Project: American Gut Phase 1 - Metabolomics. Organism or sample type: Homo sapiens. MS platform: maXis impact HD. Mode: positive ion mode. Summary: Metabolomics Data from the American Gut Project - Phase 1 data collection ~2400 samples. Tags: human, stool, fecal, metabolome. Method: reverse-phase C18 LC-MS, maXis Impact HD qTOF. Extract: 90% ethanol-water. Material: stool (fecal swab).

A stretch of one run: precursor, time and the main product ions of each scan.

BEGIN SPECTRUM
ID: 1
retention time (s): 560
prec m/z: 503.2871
Peak m/z	INTENSITY
503.2820	100
501.3652	17
170.0900	11
297.1333	11
385.2888	11
427.1939	10
119.0868	9
495.8383	9
148.1210	8
501.4845	7
176.1408	7
265.1794	6
485.4321	6
429.2841	6
359.2037	6
END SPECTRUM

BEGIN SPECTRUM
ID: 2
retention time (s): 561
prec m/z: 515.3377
Peak m/z	INTENSITY
513.5147	100
512.5153	96
227.2005	80
130.1078	65
513.3502	64
257.2395	41
177.1263	40
264.2396	38
284.2661	34
228.1985	29
512.3719	29
98.9860	27
445.2055	27
469.2852	27
171.1426	26
206.1535	26
121.0989	25
215.1812	25
309.1178	24
513.4347	24
453.1412	22
457.3420	22
471.3647	22
197.1084	21
468.3701	21
512.2454	20
509.2689	19
END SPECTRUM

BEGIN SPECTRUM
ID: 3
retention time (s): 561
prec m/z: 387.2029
Peak m/z	INTENSITY
387.2029	100
385.2569	16
385.2921	9
133.0864	7
195.0743	6
213.1519	6
367.3237	6
340.3260	6
385.3445	6
199.1758	5
END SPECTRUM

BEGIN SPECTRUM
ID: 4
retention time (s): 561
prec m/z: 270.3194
Peak m/z	INTENSITY
83.0492	100
85.1021	57
127.1078	55
168.0768	55
240.1277	55
END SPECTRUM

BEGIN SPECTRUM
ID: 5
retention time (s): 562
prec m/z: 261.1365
Peak m/z	INTENSITY
91.0513	100
236.9050	73
149.0889	67
224.8516	64
231.9032	48
END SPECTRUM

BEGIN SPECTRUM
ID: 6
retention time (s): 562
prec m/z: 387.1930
Peak m/z	INTENSITY
387.1971	100
341.1950	19
385.2598	19
385.3471	17
133.1019	11
169.0698	11
371.2330	11
98.1077	10
385.2257	9
163.1527	8
98.9842	7
247.1959	6
299.0591	6
273.2584	5
385.1111	5
174.9983	5
211.1320	4
END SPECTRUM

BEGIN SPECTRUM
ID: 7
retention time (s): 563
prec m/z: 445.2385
Peak m/z	INTENSITY
445.2429	100
443.3583	27
399.2338	22
443.2986	21
98.9823	16
341.2011	16
359.0253	10
147.0739	10
410.3478	9
191.1131	9
400.2367	8
204.1857	7
167.0613	7
380.0225	7
281.2119	7
429.3825	6
430.2309	6
226.1182	6
442.0232	6
401.2508	4
END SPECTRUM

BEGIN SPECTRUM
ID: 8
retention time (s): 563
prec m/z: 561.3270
Peak m/z	INTENSITY
559.3831	100
282.2790	62
561.3201	57
310.3120	57
124.0876	29
515.3122	16
309.3270	12
558.5413	8
559.5049	8
457.2798	7
281.2482	6
319.2625	6
507.3456	6
234.1794	6
432.5320	6
559.2941	6
117.0793	6
543.4785	6
485.2603	5
125.0915	5
255.2558	5
267.1774	5
311.2848	5
253.1396	5
281.2890	5
469.3310	5
501.2932	5
85.0984	4
END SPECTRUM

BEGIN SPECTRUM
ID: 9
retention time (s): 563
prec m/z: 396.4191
Peak m/z	INTENSITY
396.4229	100
256.2603	8
312.3076	8
326.3383	8
161.9651	7
87.0415	6
275.1952	6
95.0831	6
137.1335	6
195.1169	6
172.1729	5
101.0582	5
284.2900	5
394.3986	4
277.1769	4
END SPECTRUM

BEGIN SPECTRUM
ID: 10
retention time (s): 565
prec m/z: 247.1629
Peak m/z	INTENSITY
124.0879	100
247.1642	13
148.0848	11
206.1377	10
80.9465	8
165.1103	6
217.0991	5
207.1430	5
END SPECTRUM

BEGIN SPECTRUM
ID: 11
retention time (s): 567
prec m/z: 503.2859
Peak m/z	INTENSITY
503.2861	100
336.2168	7
501.3271	6
311.2903	6
237.1059	5
501.2996	5
460.2899	5
123.1111	5
347.3667	5
457.2869	4
397.0911	4
433.0191	4
368.2197	4
490.3212	4
341.9881	3
END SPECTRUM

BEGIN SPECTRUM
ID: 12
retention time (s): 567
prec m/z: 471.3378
Peak m/z	INTENSITY
469.2637	100
305.2500	77
469.3159	70
469.2071	68
461.5268	61
422.3238	59
395.2458	57
85.1012	55
283.2513	55
373.1747	39
175.0113	36
END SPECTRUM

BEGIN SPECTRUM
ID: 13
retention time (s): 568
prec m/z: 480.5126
Peak m/z	INTENSITY
480.5175	100
311.1329	10
465.3797	10
419.2357	7
268.1809	7
435.3662	7
440.3737	6
361.2042	6
267.1816	6
98.9856	5
228.2345	5
371.0371	5
478.4565	5
85.0992	5
99.1153	4
477.4164	4
396.1677	4
421.2039	4
205.1051	4
329.8080	4
265.1587	4
293.1692	4
461.4413	3
256.2650	3
421.1640	3
459.8107	3
END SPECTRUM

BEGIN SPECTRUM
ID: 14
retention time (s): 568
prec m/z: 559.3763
Peak m/z	INTENSITY
559.3834	100
556.5330	19
124.0882	18
265.2689	17
557.3779	16
266.2891	15
264.2675	13
544.5085	12
538.5256	11
557.5320	11
87.0391	10
322.2110	10
93.0661	9
498.2639	9
513.5231	7
515.3299	7
539.5366	7
557.4933	7
356.3293	7
377.3751	7
388.7806	7
515.2989	7
157.1041	7
353.2399	7
377.2456	7
357.7392	6
542.5790	6
556.3611	6
END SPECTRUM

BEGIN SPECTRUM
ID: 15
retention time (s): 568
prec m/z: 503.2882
Peak m/z	INTENSITY
503.2853	100
501.3502	14
459.2850	10
206.1920	7
501.2953	7
133.1022	6
479.4176	6
484.3416	6
333.0334	6
399.2457	6
183.0660	6
337.2335	5
332.9848	5
425.2787	5
500.2161	5
458.2845	5
261.0185	4
371.2444	4
400.2466	4
412.2693	4
500.3556	4
207.1797	4
END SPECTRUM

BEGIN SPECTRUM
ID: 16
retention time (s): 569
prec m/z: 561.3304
Peak m/z	INTENSITY
559.3822	100
561.3316	80
282.2807	49
264.2700	44
515.3232	30
310.3100	27
544.5072	25
559.5200	11
457.2754	10
299.3132	8
517.9785	7
97.0669	7
134.0868	7
191.9013	7
527.4808	7
115.0743	6
252.2627	6
264.1094	6
283.0060	6
283.2961	6
286.3008	6
327.3408	6
415.2402	6
179.1253	6
262.2466	6
267.0840	6
265.2701	6
433.1633	6
END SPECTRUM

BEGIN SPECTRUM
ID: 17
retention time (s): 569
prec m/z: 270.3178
Peak m/z	INTENSITY
270.3144	100
117.0195	9
135.1142	8
116.1072	7
86.1014	7
251.2004	6
93.0674	5
END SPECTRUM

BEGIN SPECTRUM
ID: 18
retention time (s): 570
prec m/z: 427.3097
Peak m/z	INTENSITY
427.3042	100
133.1036	10
330.1181	8
425.3216	7
122.1074	7
165.0921	7
175.1348	7
125.0944	7
381.2617	7
213.0520	6
425.1978	6
423.8593	6
END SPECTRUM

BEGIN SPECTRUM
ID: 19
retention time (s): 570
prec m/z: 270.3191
Peak m/z	INTENSITY
245.0458	100
181.1218	94
85.1016	79
188.9045	73
254.2444	61
END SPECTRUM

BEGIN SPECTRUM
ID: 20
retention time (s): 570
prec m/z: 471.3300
Peak m/z	INTENSITY
471.3273	100
468.3561	8
175.1535	7
280.1304	6
293.1764	6
469.3815	5
427.2591	5
423.3285	4
END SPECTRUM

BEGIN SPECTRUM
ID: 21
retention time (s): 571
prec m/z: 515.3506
Peak m/z	INTENSITY
515.3537	100
283.2646	19
256.2596	11
171.1460	8
513.3401	8
274.2630	8
133.0868	6
474.8917	6
513.4958	6
494.4146	5
268.7929	5
424.0705	4
513.4190	4
END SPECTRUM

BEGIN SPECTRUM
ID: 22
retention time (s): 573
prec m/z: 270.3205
Peak m/z	INTENSITY
146.1102	100
147.0666	95
179.1431	76
176.1088	70
85.1009	62
86.1021	54
END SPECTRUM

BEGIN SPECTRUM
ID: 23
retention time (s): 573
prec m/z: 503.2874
Peak m/z	INTENSITY
503.2857	100
457.2738	10
486.3797	10
190.9058	9
195.1375	9
487.5083	8
501.3908	8
399.2376	8
457.3001	8
124.0458	8
221.1496	8
433.0033	7
496.7396	7
411.2899	6
458.2787	6
447.2915	6
162.9040	5
357.1618	5
501.3056	5
335.2607	5
486.4999	5
385.2560	5
459.3294	5
501.3380	5
END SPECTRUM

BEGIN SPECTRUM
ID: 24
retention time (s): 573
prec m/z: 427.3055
Peak m/z	INTENSITY
427.3005	100
381.1888	8
236.2185	8
317.2280	7
90.9762	7
305.1048	6
395.2292	6
425.3759	6
262.9511	6
331.2689	5
422.2481	5
END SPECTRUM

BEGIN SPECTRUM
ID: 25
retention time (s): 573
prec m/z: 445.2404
Peak m/z	INTENSITY
445.2403	100
443.3018	26
443.3481	17
400.2281	9
352.2250	9
399.2374	8
178.1143	5
107.9723	5
177.1107	5
305.2366	5
427.9626	5
237.1429	4
361.0186	4
231.1733	4
443.2122	4
283.2598	4
END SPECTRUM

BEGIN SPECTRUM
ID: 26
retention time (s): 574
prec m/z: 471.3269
Peak m/z	INTENSITY
471.3295	100
366.6752	9
468.4935	9
151.1501	8
351.1794	8
87.0459	8
469.3389	8
117.0890	8
469.2427	7
469.3062	7
255.1215	7
77.0060	6
453.3000	6
133.0874	5
468.2691	5
423.3382	4
END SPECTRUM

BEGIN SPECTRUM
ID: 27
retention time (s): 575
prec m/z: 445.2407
Peak m/z	INTENSITY
445.2393	100
399.2321	20
443.3299	17
443.2949	16
443.0891	8
400.2422	7
429.0908	7
108.0940	7
402.8629	7
165.0890	7
443.2517	7
283.1589	4
442.4076	4
END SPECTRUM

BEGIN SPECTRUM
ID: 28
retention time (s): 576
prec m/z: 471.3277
Peak m/z	INTENSITY
471.3314	100
390.7048	6
468.5460	6
453.3911	6
424.3329	5
430.9867	5
85.1001	5
463.4735	5
231.2099	5
468.3369	5
468.4631	5
469.2599	5
469.3908	5
283.1692	5
313.1941	4
468.2256	4
311.2995	4
469.3654	4
349.3342	2
END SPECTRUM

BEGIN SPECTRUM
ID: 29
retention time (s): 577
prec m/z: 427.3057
Peak m/z	INTENSITY
427.3059	100
407.3402	7
215.1701	6
257.2707	5
90.9806	5
269.1335	4
313.1386	4
386.9706	3
425.3559	3
END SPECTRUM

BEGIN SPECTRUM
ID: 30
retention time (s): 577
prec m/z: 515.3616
Peak m/z	INTENSITY
515.3590	100
283.2586	23
131.0354	7
190.0890	7
81.0698	7
233.1757	6
513.5092	6
118.0844	6
512.5002	6
513.3341	6
229.2451	6
472.4855	6
191.9022	5
432.3604	5
259.0927	5
285.2963	5
411.2682	5
512.4775	5
313.3026	4
512.5729	4
409.0328	4
511.0275	4
469.3006	4
475.2896	4
510.4886	4
512.3687	4
END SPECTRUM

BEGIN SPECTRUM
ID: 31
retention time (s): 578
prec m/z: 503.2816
Peak m/z	INTENSITY
503.2828	100
501.3807	13
501.3398	12
457.2784	11
501.2883	8
483.3557	7
460.2928	6
247.1629	6
301.1966	6
240.2695	5
301.9708	5
377.0868	5
161.1310	5
459.2862	4
501.4695	4
477.3904	4
135.0537	4
501.5303	4
END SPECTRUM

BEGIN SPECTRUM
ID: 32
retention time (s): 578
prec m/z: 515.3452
Peak m/z	INTENSITY
512.5099	100
283.2641	90
257.2609	75
512.3654	72
469.3225	67
513.5109	66
512.4117	64
284.2797	54
183.1175	48
280.2025	46
513.4387	44
233.1886	43
427.2305	43
477.8128	43
513.3434	43
513.7666	43
177.1631	41
311.1868	36
256.2550	34
457.3375	30
217.1223	28
391.1758	26
END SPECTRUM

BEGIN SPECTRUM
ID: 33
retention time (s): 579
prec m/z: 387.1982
Peak m/z	INTENSITY
387.1985	100
341.1966	12
385.2971	9
385.2651	5
385.3334	5
168.0753	5
89.0622	4
343.1971	4
340.2489	3
79.0564	3
124.0480	3
369.2672	3
283.1575	3
206.9382	2
302.8278	2
252.8812	2
END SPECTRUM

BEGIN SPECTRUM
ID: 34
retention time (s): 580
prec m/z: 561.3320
Peak m/z	INTENSITY
559.3828	100
561.3317	68
559.5141	20
310.3113	19
282.2845	10
124.0889	9
330.7303	8
515.3273	7
125.0853	6
298.1927	6
493.0937	6
516.2864	6
327.3351	6
180.1081	5
457.2732	4
386.9929	4
END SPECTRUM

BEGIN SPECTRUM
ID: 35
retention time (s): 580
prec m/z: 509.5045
Peak m/z	INTENSITY
509.5069	100
282.2809	93
254.2509	51
255.2545	20
271.2735	16
253.2659	16
256.2667	15
283.2771	15
507.3332	15
226.2133	15
465.3743	13
281.2994	11
507.5199	10
239.1453	9
451.2407	8
95.0881	7
166.0871	7
283.1691	7
300.3042	6
315.3281	6
506.3843	6
327.2011	6
491.4905	6
430.9561	6
85.0965	5
98.9850	5
272.2799	5
305.2443	5
END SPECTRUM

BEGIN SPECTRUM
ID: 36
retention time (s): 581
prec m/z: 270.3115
Peak m/z	INTENSITY
91.0528	100
241.0882	88
124.0857	85
152.0419	73
177.9800	73
235.2452	70
172.1727	61
191.1037	58
243.7888	52
END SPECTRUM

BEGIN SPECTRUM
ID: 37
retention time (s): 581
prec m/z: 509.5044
Peak m/z	INTENSITY
509.5078	100
254.2507	43
282.2800	39
255.2529	25
299.3060	19
300.3088	12
271.2705	12
324.7929	8
283.1689	7
254.2098	7
243.2409	7
283.2900	7
281.3043	6
253.2681	6
310.3043	6
506.5430	6
283.2612	6
115.0781	6
507.3388	5
465.3798	5
226.1876	5
281.2819	5
327.1906	5
227.2372	4
473.1123	4
341.8103	4
226.2192	4
406.2059	4
END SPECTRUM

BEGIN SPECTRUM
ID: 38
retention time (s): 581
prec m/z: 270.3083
Peak m/z	INTENSITY
97.0990	100
211.0959	82
164.1077	79
87.0699	67
END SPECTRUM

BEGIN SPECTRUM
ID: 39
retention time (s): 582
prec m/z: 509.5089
Peak m/z	INTENSITY
509.5053	100
282.2768	37
254.2483	35
299.3073	24
271.2768	19
226.2175	12
281.2988	9
272.2823	9
255.2496	9
506.3234	8
253.2645	8
300.3111	7
283.2665	7
507.3203	6
475.7866	6
271.2510	6
284.8065	5
417.3479	5
310.3065	5
327.3307	5
267.1752	5
388.8358	5
209.0444	5
255.1449	5
241.1903	4
311.3329	4
435.4287	4
283.1696	4
END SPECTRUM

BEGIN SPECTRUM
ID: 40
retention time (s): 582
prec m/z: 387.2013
Peak m/z	INTENSITY
387.1994	100
385.2511	33
341.1934	16
304.7281	14
384.3297	7
385.2932	7
383.2674	6
339.3400	5
109.0646	5
342.2131	5
END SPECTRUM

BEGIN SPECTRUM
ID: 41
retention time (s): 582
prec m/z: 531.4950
Peak m/z	INTENSITY
531.4886	100
494.2455	13
307.1873	11
339.2834	11
438.3044	8
278.2827	8
529.2593	7
354.3221	6
529.5489	6
485.3092	6
405.1870	6
528.5396	6
192.8996	5
528.3973	5
END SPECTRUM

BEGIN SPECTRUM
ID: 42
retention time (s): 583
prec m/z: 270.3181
Peak m/z	INTENSITY
270.3155	100
105.0569	8
85.0994	6
253.1390	5
148.0865	5
159.0784	5
222.1108	4
257.1517	4
220.1660	3
253.1690	3
END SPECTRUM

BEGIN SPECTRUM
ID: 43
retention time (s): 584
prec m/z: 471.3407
Peak m/z	INTENSITY
398.2702	100
215.1294	81
269.1504	73
385.1417	65
363.0798	59
468.2526	43
469.2975	43
END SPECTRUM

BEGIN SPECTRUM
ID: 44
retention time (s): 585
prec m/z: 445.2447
Peak m/z	INTENSITY
445.2396	100
443.3314	41
443.2997	19
403.0051	11
399.2306	10
392.8974	9
400.2317	8
243.0887	8
307.2426	8
177.1143	7
341.1848	5
412.1996	5
98.9848	5
429.0825	4
END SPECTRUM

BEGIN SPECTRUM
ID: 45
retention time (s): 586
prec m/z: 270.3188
Peak m/z	INTENSITY
270.3153	100
113.1325	8
92.0521	4
227.2570	4
END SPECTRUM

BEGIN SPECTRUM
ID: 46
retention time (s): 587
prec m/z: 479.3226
Peak m/z	INTENSITY
479.3225	100
98.9850	16
465.3800	9
116.9968	7
216.2351	6
311.1406	6
266.2927	6
342.2401	5
80.9733	5
300.1388	5
422.1941	5
459.2770	5
476.5066	5
412.9924	4
436.3667	4
149.1390	4
476.4027	4
477.2949	4
477.4058	4
415.2632	4
378.8160	4
407.1491	4
465.3333	4
475.4407	4
221.1154	3
460.2793	3
END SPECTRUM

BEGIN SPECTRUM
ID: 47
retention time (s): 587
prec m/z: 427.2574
Peak m/z	INTENSITY
382.2776	100
425.3729	83
177.1090	71
117.0900	69
229.0613	67
261.0876	67
85.1025	64
195.1233	62
196.1344	62
109.1038	60
197.8485	60
210.9908	57
325.2251	45
350.1956	45
380.3198	43
95.0877	38
203.1327	38
END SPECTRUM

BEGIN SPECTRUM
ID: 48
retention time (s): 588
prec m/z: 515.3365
Peak m/z	INTENSITY
513.3453	100
512.4675	83
256.2645	72
512.5137	61
347.2242	58
345.1784	57
512.7369	51
283.2650	48
82.9467	43
513.5193	42
274.1850	38
501.4485	35
513.2758	30
513.3871	30
468.3505	28
497.3971	28
446.9743	25
345.2350	23
END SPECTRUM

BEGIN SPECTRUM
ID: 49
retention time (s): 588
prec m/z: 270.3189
Peak m/z	INTENSITY
270.3168	100
254.2437	3
85.0663	3
92.0527	3
165.0952	3
229.1066	3
155.1344	2
230.1398	2
END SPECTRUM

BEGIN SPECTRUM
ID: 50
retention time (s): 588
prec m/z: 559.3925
Peak m/z	INTENSITY
255.2346	100
124.0849	85
87.0430	75
463.3351	57
557.3655	47
225.0559	44
516.3157	44
556.3571	43
146.0220	42
471.3571	41
411.2743	37
514.3727	37
515.3206	37
557.5230	37
460.9613	35
487.3783	35
117.0831	33
125.0902	33
131.0316	30
274.2532	30
504.4454	30
369.2234	29
469.3074	29
287.1543	28
356.2440	28
90.9766	27
517.4121	25
261.1752	24
END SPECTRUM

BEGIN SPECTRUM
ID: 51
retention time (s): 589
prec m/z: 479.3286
Peak m/z	INTENSITY
479.3259	100
98.9853	34
267.1721	13
97.0680	10
161.0833	9
83.0472	8
226.9519	7
116.9959	7
216.1494	7
311.1371	6
477.2874	6
282.2774	5
400.2612	5
444.2733	5
245.1136	4
END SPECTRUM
